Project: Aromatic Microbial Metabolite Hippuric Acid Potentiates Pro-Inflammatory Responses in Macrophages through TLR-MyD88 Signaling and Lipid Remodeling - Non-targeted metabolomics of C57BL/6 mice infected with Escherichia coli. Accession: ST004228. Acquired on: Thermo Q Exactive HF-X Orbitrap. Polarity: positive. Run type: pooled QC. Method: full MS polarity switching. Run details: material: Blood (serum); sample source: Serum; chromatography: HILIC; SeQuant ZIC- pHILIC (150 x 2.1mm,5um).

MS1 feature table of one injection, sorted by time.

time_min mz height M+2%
6.12 419.3161 9.1e5 -
6.12 204.1451 8.8e5 -
6.12 213.0947 8.3e5 -
6.12 204.1100 8.2e5 -
6.12 122.0967 4.5e5 -
6.12 228.1962 4.3e5 -
6.14 130.0866 5.8e6 -
6.14 330.1705 4.4e5 -
6.14 110.0715 3.7e5 -
6.17 132.0992 2.4e6 -
6.17 133.0993 1.4e6 -
6.17 212.0894 1.2e6 -
6.17 204.1476 9.0e5 -
6.17 314.1472 7.0e5 -
6.17 383.2183 4.6e5 -
6.19 132.1145 9.9e5 -
6.19 332.1476 4.9e5 -
6.19 199.1571 4.4e5 -
6.19 339.1559 3.4e5 -
6.19 101.0713 3.3e5 -
6.21 141.1138 6.7e6 -
6.21 173.1289 1.0e6 -
6.21 208.0610 8.5e5 -
6.21 313.1763 6.4e5 -
6.21 148.0608 6.1e5 -
6.21 228.1236 4.0e5 -
6.21 155.0455 3.2e5 -
6.21 147.0808 3.0e5 -
6.21 153.0914 2.9e5 -
6.23 84.0811 1.2e6 -
6.23 230.1585 4.7e5 -
6.23 198.1130 3.2e5 -
6.23 146.1180 3.2e5 -
6.25 132.1053 2.2e6 -
6.25 126.0553 4.8e5 -
6.25 125.1077 3.4e5 -
6.25 209.1905 3.3e5 -
6.27 147.0768 2.1e6 -
6.27 162.0765 1.4e6 -
6.27 173.0812 1.1e6 -
6.27 112.0872 7.4e5 -
6.27 199.1698 7.0e5 -
6.27 111.0556 4.9e5 -
6.27 204.1488 4.8e5 -
6.27 143.0819 4.8e5 -
6.27 142.0866 3.6e5 -
6.27 151.1121 3.4e5 -
6.29 137.0462 4.2e6 -
6.29 269.0886 8.1e5 -
6.29 146.9807 5.4e5 -
6.29 420.3196 3.4e5 -
6.31 158.0451 5.9e5 -
6.31 206.1303 5.4e5 -
6.31 232.1547 4.0e5 -
6.31 342.2030 3.7e5 -
6.31 107.0859 3.7e5 -
6.31 153.1319 3.5e5 -
6.31 344.2285 2.9e5 -
6.32 202.1192 5.5e6 -
6.32 286.1056 3.8e5 -
6.32 344.1936 3.5e5 -
6.34 151.0969 6.3e6 -
6.34 138.0553 3.8e6 -
6.34 212.0897 1.3e6 -
6.34 236.1134 4.9e5 -
6.34 524.3723 4.3e5 -
6.34 127.1122 3.4e5 -
6.34 413.1422 3.3e5 -
6.34 522.3562 3.1e5 -
6.34 154.1078 3.1e5 -
6.34 262.1443 2.9e5 -
6.36 218.1393 1.3e6 -
6.36 306.1666 4.6e5 -
6.36 89.0712 3.6e5 -
6.38 332.1863 4.4e5 -
6.38 651.8629 3.5e5 -
6.38 400.2449 3.2e5 -
6.38 212.0833 3.2e5 -
6.40 85.0287 1.8e6 -
6.40 199.0640 1.2e6 -
6.40 144.9826 1.2e6 -
6.40 212.1218 5.1e5 -
6.40 473.2140 3.3e5 -
6.40 147.0557 3.3e5 -
6.40 81.0701 2.8e5 -
6.40 204.1013 2.7e5 -
6.42 132.1053 2.5e6 -
6.42 343.1902 1.8e6 -
6.42 132.0973 9.2e5 -
6.42 115.0757 5.7e5 -
6.42 111.0669 5.4e5 -
6.42 99.0556 3.0e5 -
6.42 138.1223 2.9e5 -
6.44 118.0891 1.6e6 -
6.44 58.0654 6.6e5 -
6.44 82.0654 3.4e5 -
6.46 202.1807 2.1e6 -
6.46 69.0701 1.3e6 -
6.46 118.0971 7.3e5 -
6.46 153.0663 5.8e5 -
6.46 220.1184 5.3e5 -
6.46 153.0411 4.4e5 -
6.46 91.1072 3.5e5 -
6.46 204.1158 3.2e5 -
6.46 132.5449 3.2e5 -
6.46 89.0793 2.9e5 -
6.48 138.1161 1.4e6 -
6.48 172.1165 1.4e6 -
6.48 87.0937 3.4e5 -
6.49 234.0775 3.1e6 -
6.49 94.0654 1.1e6 -
6.49 132.1147 9.3e5 -
6.49 276.1963 8.5e5 -
6.49 327.0086 7.1e5 -
6.49 132.1071 6.9e5 -
6.49 210.0799 5.7e5 -
6.49 146.0604 5.4e5 -
6.49 214.1023 4.6e5 -
6.49 125.0965 3.4e5 -
6.49 350.2074 3.4e5 -
6.49 369.0091 2.8e5 -
6.51 192.0660 1.3e6 -
6.51 136.0760 8.9e5 -
6.51 129.1050 4.2e5 -
6.51 296.1708 3.0e5 -
6.51 193.0953 2.8e5 -
6.53 182.1028 1.2e6 -
6.53 137.0812 7.8e5 -
6.53 150.0547 4.8e5 -
6.55 213.0953 1.3e6 -
6.55 201.0874 6.9e5 -
6.55 100.0508 6.8e5 -
6.55 286.0764 4.9e5 -
6.55 132.1156 3.8e5 -
6.55 228.1964 3.5e5 -
6.55 120.0447 3.3e5 -
6.55 75.0555 3.2e5 -
6.55 291.0317 3.0e5 -
6.57 176.1286 6.6e5 -
6.57 221.0925 5.1e5 -
6.59 218.1140 1.1e6 -
6.59 318.1915 6.3e5 -
6.59 159.0768 4.5e5 -
6.59 167.1071 3.6e5 -
6.59 212.1128 3.1e5 -
6.61 151.0968 5.7e6 -
6.61 140.1436 5.1e5 -
6.63 659.3369 3.4e5 -
6.63 162.1128 3.4e5 -
6.64 133.1056 4.9e6 -
6.64 157.0612 1.5e6 -
6.64 186.1493 3.0e5 -
6.66 102.0553 2.1e6 -
6.66 168.0693 4.7e5 -
6.66 286.1150 4.5e5 -
6.66 246.1341 3.0e5 -
6.68 141.1138 6.4e6 -
6.68 130.0615 1.3e6 -
6.68 135.0279 1.2e6 -
6.68 213.1238 6.6e5 -
6.68 316.1760 6.2e5 -
6.68 126.0552 5.5e5 -
6.68 140.0446 2.9e5 -
6.68 223.0346 2.7e5 -
6.70 224.1133 1.4e6 -
6.70 61.0110 5.7e5 -
6.70 155.0754 4.3e5 -
6.70 388.1905 3.7e5 -
6.70 251.1282 2.7e5 -
6.72 155.0691 2.5e6 -
6.72 496.3405 1.4e6 -
6.72 520.3405 1.1e6 -
6.72 222.1258 8.0e5 -
6.72 156.0687 5.0e5 -
6.72 134.0603 4.4e5 -
6.72 129.0913 3.8e5 -
6.74 138.0490 7.1e6 -
6.74 190.1078 6.0e6 -
6.74 109.0636 2.3e6 -
6.74 151.0582 1.7e6 -
6.74 212.0901 1.6e6 -
6.74 315.1589 1.4e6 -
6.74 361.1465 1.2e6 -
6.74 87.0266 1.1e6 -
6.74 173.0813 9.5e5 -
6.74 56.0498 7.1e5 -
6.74 111.0556 5.4e5 -
6.74 107.0657 5.2e5 -
6.76 141.1138 5.6e6 -
6.76 150.0623 1.7e6 -
6.76 150.0738 6.5e5 -
6.76 156.0762 4.9e5 -
6.76 150.0703 4.2e5 -
6.76 257.1500 4.2e5 -
6.76 228.0361 3.1e5 -
6.78 112.0508 5.0e6 -
6.78 139.0505 3.9e6 -
6.78 58.0654 1.1e6 -
6.78 157.0719 4.5e5 -
6.78 126.0552 4.1e5 -
